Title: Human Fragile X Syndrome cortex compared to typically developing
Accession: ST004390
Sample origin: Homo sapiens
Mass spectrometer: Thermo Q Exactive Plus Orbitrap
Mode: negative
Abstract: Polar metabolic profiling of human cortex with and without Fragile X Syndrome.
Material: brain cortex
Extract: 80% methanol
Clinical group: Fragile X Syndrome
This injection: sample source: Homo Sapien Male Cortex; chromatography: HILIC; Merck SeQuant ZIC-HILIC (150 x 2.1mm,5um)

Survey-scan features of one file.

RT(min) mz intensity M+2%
6.77 106.040 8.4e5 2
6.77 145.061 4.4e5 -
6.77 191.019 4.2e5 -
6.79 89.023 9.7e6 -
6.79 107.035 3.5e5 -
6.82 282.085 4.2e6 1
6.86 76.969 9.5e5 -
6.86 102.055 4.1e5 -
6.89 114.055 1.3e6 -
6.96 94.979 2.5e6 -
6.96 179.055 1.7e6 -
6.96 145.061 7.0e5 -
6.96 102.055 3.3e5 -
6.96 259.130 8.5e5 -
6.98 172.957 7.4e5 -
7.01 89.023 9.2e6 -
7.01 180.066 5.2e6 1
7.01 216.099 8.4e5 -
7.03 105.018 1.4e6 -
7.03 265.074 8.2e5 2
7.03 149.045 6.8e5 -
7.03 245.114 4.7e5 -
7.03 202.048 3.6e5 -
7.06 129.018 3.9e5 -
7.06 311.116 5.3e5 -
7.08 89.023 8.2e6 -
7.08 151.060 2.7e6 -
7.10 175.072 1.4e6 -
7.10 106.040 7.9e5 -
7.10 283.069 4.1e5 -
7.11 246.110 5.2e5 -
7.13 116.071 6.6e5 -
7.13 102.055 4.7e5 -
7.13 88.039 4.1e5 -
7.15 89.023 1.0e7 -
7.15 205.082 9.4e5 -
7.15 154.946 4.2e5 -
7.15 128.034 3.5e5 -
7.18 383.114 9.6e5 1
7.22 295.084 6.8e5 -
